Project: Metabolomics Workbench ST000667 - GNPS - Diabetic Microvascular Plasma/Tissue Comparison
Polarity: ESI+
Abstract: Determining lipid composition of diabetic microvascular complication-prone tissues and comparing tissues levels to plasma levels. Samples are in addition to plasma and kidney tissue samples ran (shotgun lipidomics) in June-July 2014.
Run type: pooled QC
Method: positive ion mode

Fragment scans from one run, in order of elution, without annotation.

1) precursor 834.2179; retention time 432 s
184.0704, 1; 207.0328, 1; 223.0654, 4; 266.9977, 3; 281.0481, 8; 285.0024, 1; 297.0798, 4; 299.0586, 4; 341.0197, 10; 355.0695, 35; 359.0244, 2; 371.0988, 32; 373.0779, 1; 415.0448, 2; 429.0850, 15; 445.1208, 20; 503.1024, 5; 519.1413, 3; 776.5328, 2; 776.5558, 1; 788.6024, 2; 834.2136, 100

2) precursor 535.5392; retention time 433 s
252.2689, 9; 253.2714, 9; 264.2673, 90; 265.2710, 100; 266.2482, 1; 270.2771, 2; 271.2856, 3; 282.2788, 17; 283.2829, 11; 505.5153, 4; 517.5162, 16

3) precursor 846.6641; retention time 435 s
184.0732, 12; 661.5999, 1; 788.6111, 100; 846.6641, 14

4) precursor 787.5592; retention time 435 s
59.0637, 2; 124.9987, 2; 184.0730, 100; 185.0768, 21; 186.0763, 7; 339.2873, 11; 340.2935, 6; 390.2764, 7; 391.2885, 2; 588.5392, 7; 624.5847, 2; 728.5462, 8; 729.5601, 33; 769.6391, 3

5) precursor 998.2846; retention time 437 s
221.0839, 5; 223.0630, 8; 266.9987, 8; 281.0506, 25; 297.0816, 8; 299.0609, 7; 341.0171, 25; 355.0686, 65; 359.0273, 7; 371.0999, 87; 415.0349, 7; 429.0871, 68; 445.1186, 65; 503.1053, 40; 519.1365, 15; 593.1546, 3; 725.1599, 4; 741.1921, 4; 947.2150, 4; 963.2453, 50; 995.0735, 3; 998.2798, 100

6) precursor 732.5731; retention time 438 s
184.0731, 1; 306.2924, 1; 308.2921, 1; 339.2860, 6; 340.2891, 15; 341.2938, 17; 342.2964, 10; 343.2991, 4; 390.2724, 2; 391.2758, 6; 392.2818, 7; 393.2824, 6; 394.2880, 2; 464.3032, 1; 466.3232, 1; 573.5419, 1; 588.5455, 1; 589.5416, 7; 590.5552, 5; 591.5526, 28; 714.5427, 2; 732.5654, 100

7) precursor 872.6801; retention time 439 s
184.0719, 11; 687.6165, 5; 814.6259, 100; 872.6735, 21

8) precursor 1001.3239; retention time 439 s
281.0494, 21; 341.0161, 19; 355.0681, 60; 356.0693, 54; 357.0666, 46; 358.0668, 20; 371.0997, 66; 372.1004, 59; 373.0977, 50; 374.0974, 24; 429.0863, 37; 430.0878, 44; 431.0844, 41; 432.0850, 25; 445.1178, 33; 446.1186, 37; 447.1158, 36; 448.1162, 23; 504.1044, 21; 505.1035, 21; 506.1033, 18; 966.2452, 100

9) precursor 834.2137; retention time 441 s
73.0483, 1; 207.0316, 2; 223.0629, 11; 225.0419, 2; 266.9984, 8; 281.0506, 20; 285.0083, 3; 297.0816, 8; 299.0606, 6; 341.0169, 23; 355.0690, 66; 359.0271, 5; 371.0999, 79; 373.0786, 1; 415.0346, 3; 429.0869, 40; 445.1179, 50; 447.0965, 5; 503.1056, 6; 519.1355, 7; 521.1143, 1; 834.2130, 100

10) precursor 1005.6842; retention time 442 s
184.0731, 12; 357.0635, 2; 358.0665, 2; 359.0717, 1; 372.0976, 1; 373.0960, 1; 811.6633, 100; 945.6022, 1; 970.2292, 1; 1005.6939, 24

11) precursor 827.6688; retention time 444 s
184.0737, 5; 198.0869, 4; 264.2671, 7; 614.5750, 3; 626.5858, 9; 627.5776, 3; 628.6140, 4; 629.5961, 11; 630.6000, 4; 644.6019, 7; 645.5914, 6; 646.6035, 6; 647.6011, 14; 648.5563, 3; 665.6155, 6; 767.4872, 3; 767.5161, 4; 768.5905, 4; 769.5305, 4; 808.6472, 4; 809.6579, 67; 827.6600, 100

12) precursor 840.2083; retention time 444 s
184.0719, 100; 185.0754, 9; 269.9944, 8; 343.0164, 9; 344.0141, 8; 355.0697, 9; 356.0688, 9; 357.0687, 26; 358.0661, 15; 359.0662, 21; 371.1016, 7; 372.0999, 9; 373.0971, 26; 374.0974, 16; 375.0949, 21; 431.0854, 11; 432.0757, 6; 433.0838, 12; 446.1166, 8; 447.1214, 15; 448.1154, 8; 449.1169, 12

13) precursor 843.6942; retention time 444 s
184.0728, 10; 185.0759, 3; 186.0773, 3; 264.2698, 5; 265.2690, 3; 576.5662, 2; 616.5900, 4; 626.5798, 4; 627.5864, 8; 628.5886, 17; 644.5877, 3; 645.5965, 7; 646.5986, 18; 658.5779, 3; 664.6137, 3; 738.6195, 3; 767.6532, 2; 785.6458, 6; 807.6334, 2; 808.6522, 100; 825.6512, 3; 826.6591, 75

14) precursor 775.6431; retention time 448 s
59.0631, 4; 184.0730, 7; 185.0756, 1; 186.0764, 1; 281.0471, 1; 341.0165, 2; 342.0179, 1; 355.0692, 5; 356.0683, 5; 371.0992, 5; 372.1019, 5; 429.0851, 2; 430.0865, 2; 445.1152, 3; 446.1212, 4; 577.5745, 1; 594.5775, 3; 595.5784, 18; 612.5881, 4; 613.5912, 30; 634.5740, 3; 775.6379, 100

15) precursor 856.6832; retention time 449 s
59.0659, 5; 140.0683, 1; 184.0712, 2; 600.5746, 4; 618.5845, 6; 658.6591, 3; 671.1212, 2; 671.5900, 9; 676.6441, 5; 694.6630, 1; 761.1044, 3; 761.5185, 2; 780.6299, 6; 780.6648, 5; 796.5868, 2; 796.6226, 2; 798.6042, 3; 798.6305, 6; 831.6414, 13; 831.6650, 5; 838.6780, 2; 856.6811, 100

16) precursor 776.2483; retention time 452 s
59.0614, 6; 125.0017, 10; 184.0737, 100; 185.0762, 17; 186.0793, 10; 281.0533, 7; 299.0757, 8; 341.0075, 7; 341.0250, 6; 355.0677, 20; 356.0667, 10; 371.0987, 31; 372.0988, 10; 373.1009, 8; 429.0879, 11; 445.1205, 9; 578.5853, 16; 595.5723, 8; 596.5992, 17; 634.5729, 10; 758.6308, 18; 776.2424, 94

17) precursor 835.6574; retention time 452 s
195.0364, 1; 223.0624, 1; 281.0515, 1; 297.0851, 1; 342.0174, 1; 355.0739, 4; 356.0670, 3; 371.0997, 4; 372.1022, 3; 429.0879, 1; 430.0844, 1; 445.1188, 1; 446.1163, 2; 638.6019, 2; 652.5959, 10; 656.6130, 3; 772.6235, 1; 776.5860, 18; 777.6372, 1; 818.6658, 2; 830.6458, 5; 835.6581, 100

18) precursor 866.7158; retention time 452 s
59.0637, 5; 184.0724, 4; 262.2517, 1; 264.2672, 3; 598.5906, 1; 610.5865, 4; 612.6012, 1; 628.5978, 17; 646.6083, 2; 790.6495, 37; 808.6589, 10; 863.9125, 1; 863.9494, 1; 866.7089, 100

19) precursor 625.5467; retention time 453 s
59.0626, 26; 59.0871, 1; 327.2552, 9; 328.2584, 1; 353.2631, 7; 354.2683, 11; 354.2809, 4; 379.2776, 3; 380.2794, 5; 380.2968, 10; 381.2950, 8; 382.2971, 11; 431.1158, 4; 548.4677, 14; 608.5014, 7; 625.5408, 100

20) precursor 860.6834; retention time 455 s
184.0730, 13; 674.6125, 2; 675.6138, 5; 800.5422, 1; 802.6272, 100; 860.6750, 53

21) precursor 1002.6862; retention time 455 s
116.9667, 1; 134.9799, 1; 195.0356, 28; 262.2545, 1; 264.2681, 1; 355.0738, 1; 357.0669, 2; 358.0566, 1; 373.0962, 2; 445.1111, 1; 446.1201, 1; 505.0892, 1; 610.5847, 4; 628.5665, 1; 628.5986, 13; 646.6063, 4; 790.5929, 1; 790.6481, 35; 808.5789, 1; 808.6559, 18; 967.2447, 3; 1002.6857, 100

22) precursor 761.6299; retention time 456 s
184.0730, 28; 185.0752, 4; 195.0352, 6; 308.3073, 5; 313.2723, 34; 314.2761, 33; 339.2890, 12; 340.2898, 11; 562.7546, 4; 563.5384, 16; 564.5387, 100; 579.5839, 9; 580.5815, 8; 580.6035, 4; 581.5447, 18; 581.5867, 19; 582.5500, 72; 592.5687, 5; 597.5963, 9; 598.6056, 14; 599.6007, 40; 620.5670, 38

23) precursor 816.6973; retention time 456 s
59.0634, 3; 184.0731, 9; 185.0754, 3; 186.0754, 2; 307.3000, 1; 578.5840, 4; 589.5515, 10; 596.5939, 11; 631.5649, 2; 758.6002, 19; 814.0635, 1; 816.6914, 100

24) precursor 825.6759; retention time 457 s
184.0728, 15; 262.2529, 5; 264.2675, 4; 280.2680, 1; 610.5895, 8; 612.6039, 1; 628.5967, 28; 646.6099, 5; 683.5974, 1; 684.5970, 3; 766.5514, 1; 790.6486, 73; 807.6630, 2; 808.6578, 54; 823.0259, 1; 825.6699, 100

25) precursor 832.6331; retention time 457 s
184.0736, 12; 647.5993, 10; 774.6323, 100

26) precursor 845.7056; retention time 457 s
184.0730, 21; 659.6035, 2; 660.5959, 19; 665.6257, 1; 769.6644, 2; 787.6647, 100; 828.6775, 1; 845.7160, 12

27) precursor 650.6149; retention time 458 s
59.0629, 9; 59.0707, 6; 81.0707, 2; 135.1186, 1; 219.2036, 6; 245.2246, 6; 250.2470, 3; 262.2512, 19; 263.2379, 13; 280.2631, 3; 353.2692, 75; 379.2825, 100; 381.2933, 2; 573.4884, 70; 602.5793, 5; 614.5869, 34; 632.5681, 4; 632.5853, 7; 632.5971, 11; 632.6101, 12; 633.4960, 2; 650.6188, 83

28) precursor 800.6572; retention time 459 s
184.0733, 8; 282.2773, 2; 356.3509, 3; 602.5869, 4; 620.5920, 70; 638.6027, 100; 659.5754, 2; 765.6321, 1; 782.6558, 3; 800.6538, 99

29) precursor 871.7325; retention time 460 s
184.0732, 19; 813.6785, 100; 871.7300, 12

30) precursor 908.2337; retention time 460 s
149.0458, 1; 184.0748, 1; 207.0334, 1; 223.0621, 2; 225.0395, 1; 266.9973, 3; 281.0500, 8; 297.0840, 3; 299.0636, 2; 326.9672, 1; 341.0172, 8; 355.0688, 29; 359.0290, 2; 371.1010, 34; 373.0755, 1; 415.0445, 1; 429.0840, 15; 445.1162, 20; 503.1022, 3; 519.1312, 4; 687.6259, 2; 908.2310, 100

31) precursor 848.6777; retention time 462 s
184.0730, 15; 185.0750, 1; 186.0807, 1; 575.5112, 1; 651.5341, 2; 651.6383, 1; 661.6002, 4; 661.6227, 2; 662.6116, 13; 663.6153, 58; 668.6521, 2; 669.6469, 2; 707.5843, 2; 707.6069, 3; 788.4714, 1; 789.6093, 1; 789.6672, 2; 790.6284, 100

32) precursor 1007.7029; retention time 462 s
184.0741, 13; 813.6784, 100; 1007.7040, 18

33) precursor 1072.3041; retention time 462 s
221.0847, 5; 223.0640, 5; 266.9995, 6; 281.0513, 19; 297.0826, 7; 299.0617, 6; 341.0179, 19; 355.0691, 55; 359.0281, 6; 371.1004, 65; 415.0350, 6; 429.0868, 49; 445.1183, 55; 503.1050, 30; 519.1357, 13; 577.1229, 9; 799.1743, 4; 815.2059, 4; 1021.2283, 6; 1037.2595, 50; 1068.8408, 4; 1072.2941, 100

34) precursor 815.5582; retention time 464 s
125.0016, 2; 184.0752, 100; 185.0781, 26; 186.0792, 8; 797.6731, 5; 813.0639, 3

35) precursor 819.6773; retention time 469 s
184.0735, 33; 185.0766, 12; 186.0781, 8; 264.2671, 3; 265.2706, 4; 592.5895, 2; 602.5748, 2; 603.5880, 6; 604.5898, 16; 620.5964, 3; 621.5974, 9; 622.5998, 20; 634.5778, 6; 761.5867, 4; 783.6490, 5; 784.6494, 100; 801.6606, 2; 802.6591, 59

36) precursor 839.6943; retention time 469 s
146.9819, 1; 184.0737, 18; 634.5789, 2; 656.5632, 5; 779.5571, 1; 780.5523, 11; 804.6614, 1; 821.6876, 1; 822.6748, 1; 839.6873, 100

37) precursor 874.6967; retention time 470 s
184.0741, 12; 689.6298, 2; 815.6942, 2; 816.6458, 100; 874.6962, 18

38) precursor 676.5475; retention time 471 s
71.0536, 1; 121.1036, 3; 123.1175, 2; 237.2187, 2; 261.2231, 3; 379.2865, 25; 381.2983, 22; 381.3288, 1; 393.2253, 1; 405.2789, 2; 405.3053, 13; 407.3119, 4; 571.4641, 20; 599.4907, 12; 599.5373, 3; 616.1612, 5; 641.5272, 1; 659.4957, 2; 659.5191, 14; 659.5701, 2; 676.5408, 100

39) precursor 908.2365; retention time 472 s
207.0303, 1; 223.0620, 4; 266.9969, 4; 281.0498, 11; 285.0083, 1; 297.0806, 5; 299.0598, 4; 341.0154, 13; 355.0681, 40; 359.0236, 3; 371.0991, 46; 373.0772, 1; 415.0321, 2; 429.0856, 22; 445.1164, 33; 447.0958, 1; 503.1036, 5; 519.1331, 7; 521.1132, 2; 593.1484, 1; 905.3027, 1; 908.2277, 100

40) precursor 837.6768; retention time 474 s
184.0748, 1; 632.6260, 1; 654.6102, 12; 778.5992, 27; 815.6909, 1; 819.6808, 1; 837.6736, 100

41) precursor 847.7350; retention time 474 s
184.0737, 18; 352.2757, 1; 478.3337, 1; 648.6036, 1; 649.6151, 1; 649.6546, 1; 650.6456, 4; 654.6155, 2; 661.6027, 8; 662.6121, 100; 667.6155, 1; 667.6436, 3; 668.6312, 3; 668.6511, 3; 685.6429, 3; 778.6305, 2; 789.6234, 3; 789.6791, 86; 812.6693, 3; 830.6920, 12; 837.6817, 3; 847.7421, 9

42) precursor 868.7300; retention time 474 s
59.0636, 9; 184.0737, 37; 264.2677, 12; 612.6038, 12; 614.6182, 2; 630.6137, 46; 648.6215, 7; 792.6657, 100; 810.6742, 27; 865.9276, 5

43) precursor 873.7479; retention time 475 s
184.0730, 15; 630.6099, 2; 687.6232, 5; 688.6278, 63; 792.6652, 3; 797.6801, 1; 813.5381, 1; 813.6630, 1; 815.6928, 100; 873.7417, 22

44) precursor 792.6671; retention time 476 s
252.2682, 1; 264.2685, 16; 282.2787, 2; 600.6032, 2; 612.6042, 12; 614.6163, 3; 630.6146, 6; 790.1232, 1; 792.6642, 100

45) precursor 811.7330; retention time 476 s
252.2680, 2; 253.2711, 1; 264.2685, 16; 265.2719, 12; 282.2789, 3; 283.2827, 2; 601.6067, 3; 612.6022, 4; 613.6071, 20; 615.6210, 3; 630.6146, 11; 631.6170, 57; 648.6257, 2; 649.6283, 9; 791.1254, 1; 792.6656, 3; 793.6666, 100

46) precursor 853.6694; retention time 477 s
184.0716, 6; 355.0686, 2; 356.0647, 3; 357.0537, 1; 357.0695, 3; 358.0604, 2; 360.0728, 2; 430.0825, 1; 447.1142, 3; 648.5920, 2; 655.6132, 5; 656.6270, 2; 670.5891, 2; 673.6322, 5; 794.5444, 2; 794.5743, 7; 818.6573, 2; 818.6884, 3; 835.6820, 26; 836.6941, 3; 850.9318, 2; 853.6665, 100

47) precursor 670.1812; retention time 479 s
147.0661, 1; 149.0401, 1; 207.0322, 4; 221.0840, 9; 225.0427, 1; 239.0954, 2; 266.9958, 3; 281.0494, 5; 281.0781, 1; 295.1049, 3; 324.9876, 2; 341.0174, 19; 355.0696, 18; 359.0271, 1; 400.9813, 3; 415.0724, 2; 429.0859, 30; 670.1820, 100

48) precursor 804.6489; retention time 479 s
59.0633, 3; 184.0729, 40; 185.0753, 8; 186.0802, 5; 195.0352, 4; 285.2913, 3; 606.5988, 5; 622.6120, 13; 622.6559, 4; 623.6163, 29; 624.6151, 56; 640.6135, 10; 640.6374, 6; 641.6183, 37; 641.6560, 5; 642.6288, 100; 659.5963, 12; 661.6077, 15; 663.6221, 4; 761.5532, 5; 786.6711, 6; 787.6738, 5

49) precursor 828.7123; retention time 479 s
184.0724, 20; 185.0760, 3; 262.2517, 1; 264.2686, 7; 265.2720, 4; 284.2953, 2; 612.6025, 2; 613.6103, 9; 615.6253, 2; 630.6111, 13; 631.6146, 27; 648.6239, 72; 649.6283, 3; 666.6360, 100; 685.6111, 1; 686.6120, 2; 687.6144, 11; 792.6777, 2; 793.6689, 81; 807.6431, 2; 810.6701, 18; 811.6797, 55

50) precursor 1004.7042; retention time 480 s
116.9689, 2; 195.0361, 27; 264.2727, 2; 612.6045, 4; 630.5914, 1; 630.6203, 16; 648.6250, 2; 648.6369, 1; 731.0413, 1; 792.6660, 39; 810.6014, 4; 810.6487, 3; 810.6868, 19; 946.7472, 2; 1004.7049, 100

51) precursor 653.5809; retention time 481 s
59.0633, 32; 252.2720, 1; 253.2677, 1; 264.2694, 2; 265.2717, 3; 283.2810, 1; 353.2667, 3; 354.2706, 4; 381.2989, 9; 382.3011, 12; 410.3370, 1; 520.4284, 1; 547.4642, 1; 548.4716, 6; 576.5009, 4; 605.5863, 1; 617.6010, 3; 634.6053, 1; 635.6122, 11; 653.5721, 100

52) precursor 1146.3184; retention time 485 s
221.0844, 6; 223.0633, 4; 266.9989, 5; 281.0508, 16; 297.0822, 6; 299.0611, 6; 341.0170, 16; 355.0691, 42; 359.0277, 5; 371.1000, 49; 415.0357, 6; 429.0866, 44; 445.1181, 46; 503.1054, 27; 519.1367, 15; 577.1225, 8; 651.1430, 5; 889.2234, 5; 1095.2509, 8; 1111.2805, 55; 1142.6215, 5; 1146.3146, 100

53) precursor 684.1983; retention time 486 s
73.0490, 2; 147.0656, 3; 149.0447, 3; 207.0318, 5; 221.0838, 14; 225.0426, 3; 239.0937, 2; 266.9985, 6; 281.0503, 8; 285.0093, 2; 295.1024, 3; 299.0612, 2; 324.9819, 3; 341.0168, 41; 355.0688, 33; 359.0271, 9; 400.9832, 7; 429.0866, 67; 445.1187, 2; 475.0009, 3; 489.0533, 3; 684.1967, 100

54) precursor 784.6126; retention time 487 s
184.0703, 3; 227.1289, 3; 264.2667, 10; 282.2724, 2; 339.2881, 39; 341.0132, 7; 355.0734, 3; 359.0327, 3; 390.2739, 24; 395.3577, 6; 462.3034, 2; 586.5890, 5; 587.5209, 7; 587.5396, 11; 604.5952, 19; 622.6023, 2; 643.5884, 3; 710.5791, 2; 728.5513, 73; 749.6183, 7; 766.6534, 38; 784.6104, 100

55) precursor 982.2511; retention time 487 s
223.0632, 1; 225.0462, 1; 266.9984, 2; 268.9788, 1; 281.0508, 4; 285.0100, 1; 297.0834, 2; 299.0610, 1; 341.0156, 5; 355.0674, 20; 359.0274, 1; 371.0997, 23; 415.0308, 1; 429.0848, 11; 445.1158, 17; 503.1056, 2; 519.1327, 3; 521.1095, 1; 689.6426, 3; 979.0910, 1; 982.2474, 100

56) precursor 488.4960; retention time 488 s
89.0640, 39; 107.0722, 91; 180.9554, 5; 289.2732, 42; 427.8405, 29; 428.3240, 100; 428.3407, 15; 471.3251, 29; 471.4761, 72; 488.5014, 93

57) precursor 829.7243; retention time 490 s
184.0720, 18; 264.2630, 2; 265.2712, 2; 282.2782, 2; 384.3868, 1; 619.6140, 2; 630.6084, 5; 631.6206, 14; 632.6301, 33; 648.6237, 13; 649.6268, 80; 650.6395, 60; 665.5062, 1; 666.6309, 16; 667.6371, 100; 769.5530, 1; 794.6801, 3; 811.6798, 35; 812.6905, 55; 820.6790, 1; 821.6857, 2; 821.7098, 1

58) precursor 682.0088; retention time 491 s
59.0667, 6; 382.3069, 47; 408.3060, 29; 409.3233, 49; 410.3199, 59; 575.4869, 35; 576.4946, 23; 604.5134, 36; 663.6523, 50; 664.4561, 100

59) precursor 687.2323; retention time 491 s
207.0320, 7; 221.0835, 17; 222.0857, 10; 223.0814, 11; 281.0502, 7; 282.0510, 7; 283.0503, 9; 341.0164, 27; 342.0173, 42; 343.0144, 45; 344.0139, 34; 355.0678, 19; 356.0693, 27; 357.0658, 34; 358.0661, 26; 360.0275, 7; 361.0250, 9; 402.9807, 7; 429.0864, 23; 430.0874, 55; 431.0845, 69; 432.0848, 100

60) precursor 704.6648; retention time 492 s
59.0627, 21; 155.0053, 1; 184.0725, 11; 247.2372, 5; 262.2511, 5; 341.0121, 2; 371.0870, 6; 419.2478, 19; 446.1147, 4; 447.1183, 7; 628.5747, 5; 704.6629, 100

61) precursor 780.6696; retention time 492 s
164.0086, 1; 252.2661, 1; 264.2673, 13; 282.2751, 1; 354.3747, 1; 481.3865, 1; 600.6001, 9; 602.6230, 1; 603.5266, 1; 617.5848, 1; 618.6119, 4; 737.5382, 5; 745.6014, 1; 778.1423, 1; 778.1936, 1; 780.6643, 100

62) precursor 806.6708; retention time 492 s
164.0043, 1; 184.0744, 3; 250.2488, 1; 252.2715, 2; 264.2680, 12; 278.2816, 3; 600.5938, 3; 600.6133, 1; 602.6013, 1; 618.6084, 5; 626.6257, 4; 644.6365, 4; 763.5582, 14; 771.6268, 1; 780.6661, 6; 789.6826, 1; 804.0786, 3; 804.1306, 2; 806.6770, 100

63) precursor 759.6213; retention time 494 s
184.0706, 6; 323.3484, 6; 335.3353, 7; 336.3372, 10; 339.2875, 100; 340.2916, 100; 341.3548, 5; 367.3137, 17; 368.3209, 32; 369.3365, 8; 370.3393, 13; 390.2739, 5; 392.2923, 13; 393.2919, 10; 396.3529, 11; 420.3237, 55; 421.3237, 54; 462.2945, 8; 600.5884, 4; 617.5718, 7; 618.5842, 78; 741.5905, 15
